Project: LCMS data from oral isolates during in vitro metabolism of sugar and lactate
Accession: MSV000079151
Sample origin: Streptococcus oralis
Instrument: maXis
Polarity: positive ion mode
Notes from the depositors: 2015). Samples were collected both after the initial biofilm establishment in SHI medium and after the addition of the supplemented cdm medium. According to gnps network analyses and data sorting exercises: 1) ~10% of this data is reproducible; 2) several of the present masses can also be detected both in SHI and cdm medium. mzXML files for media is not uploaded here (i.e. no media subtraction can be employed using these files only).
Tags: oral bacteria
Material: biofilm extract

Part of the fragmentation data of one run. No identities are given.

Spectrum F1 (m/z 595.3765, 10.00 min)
170.159	16
171.057	8
198.184	10
207.873	6
243.128	10
287.154	7
294.147	7
298.938	5
339.294	7
347.225	5
349.227	6
359.194	6
369.332	5
408.935	5
450.813	6
455.826	10
487.960	7
494.914	9
508.720	5
510.963	5
512.552	8
538.732	6
539.194	6
543.797	7
547.889	9
575.484	6
593.343	5
595.378	100

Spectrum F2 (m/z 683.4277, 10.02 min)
127.038	3
158.962	2
177.107	3
199.088	3
262.921	2
271.151	2
287.093	2
291.939	2
331.169	3
332.822	2
332.949	2
336.927	2
355.143	2
375.207	2
400.918	2
419.226	3
443.814	2
495.162	2
597.311	3
600.764	2
607.451	2
609.351	2
638.922	2
644.017	2
678.416	3
681.389	2
681.734	2
683.432	100

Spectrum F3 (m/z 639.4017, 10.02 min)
97.062	3
158.960	3
162.918	3
171.063	4
172.069	3
174.135	4
184.109	3
200.102	3
221.160	3
249.954	3
327.222	4
348.287	3
391.183	3
426.794	3
493.803	3
513.269	3
514.907	3
553.290	4
555.898	3
571.824	3
571.886	4
613.011	3
616.658	3
621.293	3
632.014	4
633.941	3
637.369	3
639.405	100

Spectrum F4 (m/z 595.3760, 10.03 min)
127.040	7
170.153	22
198.183	7
199.096	9
217.071	8
265.120	12
287.147	9
314.845	8
328.227	8
331.169	8
332.176	7
347.163	9
355.961	6
380.891	6
438.834	8
450.395	6
462.826	7
470.249	9
487.117	8
509.271	12
510.181	7
523.391	10
538.825	7
544.865	11
547.009	7
561.458	7
593.501	10
595.380	100

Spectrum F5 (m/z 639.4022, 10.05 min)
127.034	2
134.997	2
141.047	2
155.079	2
191.148	2
199.092	5
215.089	3
238.245	2
259.114	2
264.266	3
271.155	2
372.963	2
375.211	2
402.238	2
424.310	2
436.889	2
449.872	2
483.373	2
490.920	2
551.132	2
553.296	2
554.314	3
559.108	2
591.029	2
593.062	2
620.500	2
637.349	3
639.406	100

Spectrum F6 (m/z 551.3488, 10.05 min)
107.966	12
155.072	10
156.076	9
170.148	10
172.069	11
199.093	8
201.072	9
202.080	8
215.088	10
216.102	8
231.910	8
239.183	8
250.174	8
287.140	8
291.990	9
321.152	9
329.866	8
331.810	9
339.287	7
377.214	7
415.814	9
466.274	8
469.473	14
511.121	8
520.977	11
528.102	8
544.271	7
551.356	100

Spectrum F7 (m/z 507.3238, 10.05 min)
142.061	13
155.067	10
178.046	7
178.996	10
199.095	13
200.099	14
215.099	9
228.968	9
232.131	7
246.880	9
259.120	12
266.993	12
286.861	12
286.952	9
310.899	14
341.020	9
376.075	7
381.190	7
407.809	9
421.217	11
423.122	10
427.020	7
435.476	12
443.533	12
460.871	12
461.863	9
489.290	8
507.330	100

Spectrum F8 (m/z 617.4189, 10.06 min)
135.003	65
204.974	67
221.137	39
235.048	32
292.930	33
309.196	34
311.947	33
335.252	45
342.182	33
351.951	30
353.949	50
354.019	34
360.879	31
370.936	35
371.978	32
393.967	37
411.976	35
413.976	59
455.985	41
475.989	42
477.986	37
512.526	33
539.999	100
543.960	34
557.169	58
558.021	52
569.998	32
615.448	31

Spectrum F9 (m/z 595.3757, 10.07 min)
107.968	2
113.043	3
139.069	3
155.067	3
156.886	3
167.142	2
170.154	3
198.181	3
239.937	3
254.137	2
262.095	3
283.818	3
323.238	3
339.309	3
355.207	3
371.872	3
379.277	2
384.934	3
455.932	2
509.272	4
510.279	3
511.280	4
511.742	2
530.532	3
574.793	3
593.130	3
593.789	3
595.382	100

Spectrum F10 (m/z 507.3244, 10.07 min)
153.098	9
155.064	7
157.016	5
170.091	8
173.089	5
243.120	24
254.899	6
332.939	9
349.893	8
353.128	6
356.893	11
366.138	7
366.930	6
379.890	6
383.182	6
390.903	7
397.820	7
422.010	10
422.844	8
424.843	12
437.855	7
442.871	5
445.908	7
447.199	11
449.218	6
485.594	6
505.326	9
507.326	100

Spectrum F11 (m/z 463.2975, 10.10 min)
111.044	56
144.094	68
171.060	41
188.065	40
193.928	36
193.995	73
201.097	51
206.950	33
215.094	45
248.904	67
290.981	50
320.870	38
330.108	39
337.169	70
338.181	35
365.175	39
368.044	52
377.192	100
378.193	39
378.220	35
378.865	44
406.079	45
419.197	48
422.480	40
422.971	46
425.254	46
439.172	49
440.925	51

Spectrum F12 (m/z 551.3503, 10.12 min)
111.040	2
135.006	2
142.068	2
156.072	1
171.061	2
199.094	2
215.087	2
216.090	2
243.127	2
246.110	2
253.139	2
259.109	2
271.150	1
287.145	2
287.863	2
331.176	1
425.216	4
437.792	2
465.240	3
474.176	1
479.248	1
481.537	2
487.446	2
507.308	2
519.320	2
530.303	1
549.218	1
551.354	100

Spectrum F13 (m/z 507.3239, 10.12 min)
112.051	6
127.038	5
130.021	5
140.073	7
155.071	7
156.072	5
168.938	5
169.091	5
171.061	15
176.044	5
237.913	5
242.955	5
282.285	8
324.319	6
392.889	5
394.836	6
394.931	6
415.234	8
421.217	11
435.235	5
440.211	5
448.492	7
449.787	5
464.510	5
466.145	6
466.493	6
466.738	6
507.328	100

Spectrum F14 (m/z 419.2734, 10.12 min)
115.967	13
130.021	10
155.069	9
173.078	12
199.087	9
206.930	11
224.908	6
238.912	11
247.167	10
250.177	9
285.107	9
293.134	11
307.173	5
331.216	7
341.943	9
346.155	10
347.022	8
347.151	5
353.835	7
374.933	8
376.059	7
395.160	6
401.189	6
407.484	8
419.273	100

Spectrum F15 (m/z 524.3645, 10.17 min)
104.108	16
124.999	11
133.981	14
166.068	12
181.022	9
184.070	69
185.076	6
189.125	13
240.965	7
323.041	12
328.862	8
330.825	11
409.225	10
410.857	14
427.732	10
435.360	7
480.773	5
482.796	9
506.367	14
518.386	6
521.295	10
522.592	13
524.366	100

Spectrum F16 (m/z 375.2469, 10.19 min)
98.977	8
195.139	7
212.109	8
245.927	5
260.885	5
265.188	6
291.073	6
294.898	5
294.967	4
312.871	6
312.906	9
326.344	4
335.161	8
336.960	5
337.266	7
346.951	7
373.251	5
373.351	6
375.249	100

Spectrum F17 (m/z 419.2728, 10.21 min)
149.018	4
171.063	5
262.940	4
278.097	5
279.872	3
293.141	3
295.011	2
295.189	4
299.027	4
326.139	2
333.173	4
333.898	4
339.225	2
375.249	3
379.773	4
381.198	3
385.234	2
395.683	5
396.225	2
403.252	4
410.696	4
412.994	4
417.195	3
417.227	6
417.337	2
419.275	100

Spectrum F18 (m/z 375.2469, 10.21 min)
128.063	5
135.119	4
160.986	5
192.004	4
246.973	3
248.094	4
287.954	5
296.160	2
313.114	3
313.195	9
314.990	6
327.229	5
330.090	5
330.995	6
331.212	11
332.996	6
338.254	5
341.027	5
347.930	4
350.996	6
353.906	5
359.183	4
370.449	2
372.144	3
373.243	4
375.248	100

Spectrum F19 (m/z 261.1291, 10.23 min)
100.991	7
193.159	3
200.197	6
201.133	4
203.147	6
204.145	7
209.005	6
218.896	4
221.154	6
224.034	5
237.974	7
259.285	14
261.131	100

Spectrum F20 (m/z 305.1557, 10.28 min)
122.100	10
125.098	12
143.857	13
186.901	12
193.995	6
201.167	13
203.140	17
216.930	20
228.889	10
229.196	12
254.892	11
262.933	10
262.956	6
269.218	12
270.925	9
281.105	13
285.215	11
287.235	7
303.241	10
305.155	100

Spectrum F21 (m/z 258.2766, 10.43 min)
130.075	5
133.960	14
141.163	9
174.119	14
183.934	10
184.955	10
189.865	11
192.123	8
207.018	10
212.922	14
213.099	11
215.202	6
219.111	10
239.152	7
240.980	10
254.997	8
258.277	100

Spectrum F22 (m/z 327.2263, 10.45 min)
123.068	9
185.888	9
186.223	15
187.228	11
231.038	5
267.126	5
268.122	5
268.262	7
270.313	8
274.877	10
280.945	17
285.275	9
286.310	23
287.316	9
298.941	5
300.285	6
302.019	7
305.863	10
325.232	7
327.228	100

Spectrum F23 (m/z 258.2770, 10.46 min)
149.052	18
151.002	14
172.111	14
182.105	14
184.950	18
200.905	12
201.187	14
208.166	12
211.932	19
211.953	13
215.932	11
217.150	10
234.963	13
240.260	17
254.969	11
256.254	14
258.279	100

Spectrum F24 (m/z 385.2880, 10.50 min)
180.931	9
184.085	10
227.891	9
232.222	6
240.064	7
253.978	7
274.947	12
288.958	4
301.835	7
315.004	5
321.983	6
323.857	5
325.974	8
327.222	5
343.228	10
344.790	10
351.295	7
354.027	10
360.250	8
361.045	9
361.926	8
362.116	5
362.900	10
383.318	7
385.291	100

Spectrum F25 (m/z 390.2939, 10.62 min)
107.076	5
121.100	4
145.997	4
148.940	5
149.023	5
184.842	4
204.931	5
235.131	5
242.949	4
255.207	5
271.936	4
277.961	4
279.982	6
325.256	3
328.998	5
329.248	4
331.951	3
339.962	4
349.004	5
349.220	3
351.004	4
351.291	4
353.963	3
358.011	4
373.963	3
382.995	4
388.017	5
390.296	100

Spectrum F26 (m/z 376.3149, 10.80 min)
98.985	7
117.069	8
118.922	10
135.006	7
144.888	10
162.033	7
184.939	6
191.181	9
218.928	5
224.893	7
232.917	5
239.090	9
245.911	6
248.923	11
282.007	6
292.926	8
296.185	5
303.192	9
304.841	8
312.875	11
331.218	5
332.108	6
332.666	7
338.159	6
355.222	6
374.282	6
374.321	5
376.318	100

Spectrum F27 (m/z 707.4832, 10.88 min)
200.953	10
237.109	12
256.902	11
285.938	13
365.190	13
365.327	12
384.922	13
413.856	11
416.996	10
425.217	22
426.212	32
427.222	11
450.835	11
468.904	10
478.859	11
503.934	12
526.816	11
568.839	11
607.662	11
645.378	13
646.976	13
657.625	14
663.820	10
664.918	15
669.024	10
692.133	12
704.054	11
707.487	100

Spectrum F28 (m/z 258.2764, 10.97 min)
95.086	27
131.952	25
145.068	15
159.130	23
178.118	12
181.094	17
182.985	28
187.162	19
191.178	23
207.873	22
211.119	20
216.954	12
239.888	15
240.276	20
248.929	17
255.128	13
258.278	100

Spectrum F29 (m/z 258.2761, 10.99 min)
113.132	14
133.050	17
143.106	13
154.936	14
169.049	15
181.159	18
200.944	14
214.918	21
216.119	15
217.095	9
217.162	22
231.105	11
237.082	28
258.279	100

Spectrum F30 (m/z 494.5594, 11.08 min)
120.099	8
123.013	8
142.159	8
173.073	8
183.041	8
184.170	21
196.173	8
196.936	8
199.062	8
219.975	10
220.932	8
227.213	26
242.279	14
270.312	13
271.214	8
271.311	8
303.809	8
306.953	8
308.255	8
311.131	8
325.318	12
331.850	8
332.888	8
364.973	9
383.985	9
413.310	11
448.969	10
494.564	100

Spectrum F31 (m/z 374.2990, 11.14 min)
174.955	3
183.211	5
184.071	7
185.096	4
221.071	6
289.946	7
300.854	8
304.049	8
305.845	6
313.952	4
314.302	7
318.987	7
328.137	4
329.010	7
329.852	4
330.987	7
333.265	4
338.997	8
344.923	3
345.855	3
372.279	7
374.304	100

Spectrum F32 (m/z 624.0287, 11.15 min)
331.952	3
351.960	2
393.969	4
413.974	3
415.974	3
455.986	3
475.997	5
477.988	5
540.004	10
541.004	3
558.011	5
622.030	100
624.035	3

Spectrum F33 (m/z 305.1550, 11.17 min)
122.103	9
127.860	13
133.105	15
136.125	11
143.082	13
145.106	10
147.127	11
148.894	8
150.980	9
171.000	8
173.125	9
186.018	10
186.920	11
193.120	8
201.133	8
202.131	13
243.846	12
245.153	7
257.228	8
267.165	8
268.168	6
285.171	11
303.140	10
303.190	12
303.222	12
305.158	100

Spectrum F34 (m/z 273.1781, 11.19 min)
76.106	8
121.100	12
127.101	12
135.006	8
138.078	13
139.106	11
151.002	12
171.138	12
189.166	13
189.966	8
211.208	10
212.210	6
229.213	30
230.221	55
231.222	30
235.131	7
247.230	8
248.230	13
248.960	7
249.117	6
249.232	11
253.119	13
267.123	12
271.315	7
273.180	100

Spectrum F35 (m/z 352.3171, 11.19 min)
95.089	12
107.088	7
109.103	12
123.116	18
153.128	6
188.149	6
191.145	7
196.165	6
212.208	6
251.204	10
266.248	7
267.163	25
268.175	6
285.172	21
286.177	6
293.216	6
303.186	18
309.700	7
311.202	8
313.163	7
314.217	7
317.285	16
331.172	6
331.306	6
332.220	17
335.294	100
336.296	15
352.321	43

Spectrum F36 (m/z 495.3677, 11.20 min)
142.096	10
229.215	22
247.229	18
248.184	14
257.196	12
266.198	11
266.710	15
267.160	85
268.168	12
269.182	11
275.206	35
276.712	13
285.174	40
303.183	100
303.220	10
304.187	26
307.316	11
357.920	11
362.292	18
362.377	11
366.362	11
371.295	59
371.800	23
380.301	33
425.307	11
448.349	12
492.305	11
495.366	38

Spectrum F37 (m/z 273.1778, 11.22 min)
104.078	5
109.100	6
177.168	5
206.904	5
210.192	4
211.987	4
212.212	13
213.215	5
219.182	7
220.143	5
221.918	6
229.210	10
230.219	26
231.226	4
240.147	4
247.236	4
248.230	23
249.196	4
253.154	4
254.191	5
268.151	8
270.245	6
270.267	3
271.115	5
271.204	6
273.180	100

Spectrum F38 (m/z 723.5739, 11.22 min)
195.116	6
267.160	9
268.164	5
269.159	5
285.172	9
286.171	9
287.184	6
303.184	26
374.302	100
375.306	20
376.403	6
379.258	5
384.754	6
390.065	5
406.873	7
473.271	5
495.372	17
496.373	12
513.336	5
513.376	8
563.530	5
578.547	6
579.535	5
592.170	5
636.313	5
644.013	5
679.172	6
720.582	5

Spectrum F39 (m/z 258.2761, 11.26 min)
96.080	14
129.065	12
131.108	21
176.850	14
183.068	18
184.999	14
215.120	20
256.028	14
256.263	86
256.321	24
258.275	100

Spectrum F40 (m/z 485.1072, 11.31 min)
107.964	10
155.965	13
164.949	23
216.925	13
220.891	9
240.193	20
256.885	18
280.885	12
280.935	13
315.018	22
316.939	11
336.295	14
341.244	9
349.834	18
359.243	14
371.385	21
385.140	20
399.854	17
411.075	13
415.019	17
427.802	14
437.193	9
443.830	15
462.175	11
467.285	14
467.362	17
472.505	11
485.111	100

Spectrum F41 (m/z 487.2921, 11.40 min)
200.023	5
203.077	4
216.919	5
227.080	5
263.048	65
264.049	20
281.056	5
288.926	5
299.142	9
313.216	5
314.891	5
319.069	6
319.110	46
320.111	25
321.113	5
337.117	4
375.172	74
376.178	19
377.181	4
390.746	4
395.192	6
423.712	6
431.234	100
432.238	18
434.227	5
445.253	5
485.291	5
487.296	59

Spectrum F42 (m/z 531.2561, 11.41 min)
195.164	6
228.233	12
233.005	6
262.933	5
263.050	4
264.058	6
313.318	6
319.110	9
325.213	4
336.919	4
337.892	4
375.174	11
378.173	6
392.889	7
431.237	7
441.816	5
468.133	4
475.868	4
486.726	9
487.300	11
487.341	4
488.304	5
489.289	6
495.729	5
497.960	4
516.240	5
525.958	4
531.259	100

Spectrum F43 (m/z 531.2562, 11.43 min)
225.156	4
225.945	3
244.932	3
263.049	3
319.108	11
321.116	2
356.874	3
367.899	3
375.176	10
375.855	2
431.239	11
432.233	8
433.254	4
454.951	3
465.290	4
466.068	3
466.536	3
485.081	3
487.295	4
488.294	6
489.316	2
505.319	4
514.306	2
522.463	2
525.387	3
526.547	3
528.814	3
531.261	100

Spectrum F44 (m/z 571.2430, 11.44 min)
175.090	6
206.953	5
245.911	4
285.067	5
286.318	5
336.919	5
346.970	5
405.297	4
413.269	5
459.317	4
469.175	4
487.193	4
525.244	11
526.233	5
527.849	4
531.259	100
531.990	3
532.261	13
534.277	5
543.255	7
544.263	4
549.250	5
550.174	4
561.267	7
562.270	4
563.252	4
569.266	4
571.243	20

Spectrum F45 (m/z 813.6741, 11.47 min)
158.962	9
184.073	100
185.075	21
208.002	9
226.948	9
270.968	12
272.934	9
282.278	9
316.939	11
442.929	11
509.272	10
525.255	9
531.263	14
532.257	10
535.214	9
549.283	9
589.853	9
605.554	10
611.229	9
616.174	10
632.644	9
645.024	9
710.383	10
774.388	11
777.542	10
798.976	9
809.541	9
813.680	51

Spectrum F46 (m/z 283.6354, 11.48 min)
118.064	43
129.067	68
181.103	59
184.093	100
184.885	81
200.970	59
238.186	59
247.243	99
267.113	93

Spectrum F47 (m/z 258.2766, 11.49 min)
118.922	23
122.913	18
149.130	26
163.145	10
196.172	11
217.156	32
232.942	25
236.944	27
245.141	20
256.270	20
258.277	100

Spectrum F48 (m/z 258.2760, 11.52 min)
155.141	13
160.951	7
205.139	9
233.084	8
236.748	17
237.131	11
241.135	7
256.277	16
258.278	100

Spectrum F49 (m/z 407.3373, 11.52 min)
143.087	48
182.081	56
183.103	49
184.071	51
225.129	69
234.183	67
264.271	100
266.271	34
324.223	50
331.227	40
346.977	59
364.867	53
365.137	62
369.171	50
385.766	53
391.195	38
396.332	64
397.038	45
398.330	73
399.155	68
399.767	51
400.318	31
404.716	53

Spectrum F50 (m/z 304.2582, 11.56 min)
157.098	12
175.954	8
203.179	8
240.841	12
241.048	9
262.031	10
263.117	13
272.143	12
275.062	8
278.267	6
281.136	75
281.249	11
281.309	10
282.128	13
283.128	13
285.114	9
290.141	23
291.137	10
294.184	7
302.306	9
304.261	100

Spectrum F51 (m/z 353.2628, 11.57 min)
95.090	10
105.070	8
109.102	12
119.084	12
145.101	11
195.173	13
203.026	8
206.924	11
215.187	9
217.080	9
223.930	8
270.886	8
288.931	12
289.327	8
296.054	11
303.074	9
311.162	8
313.163	11
318.276	8
331.227	7
331.295	11
332.300	8
335.291	50
336.297	14
350.187	11
351.179	12
351.205	8
353.265	100
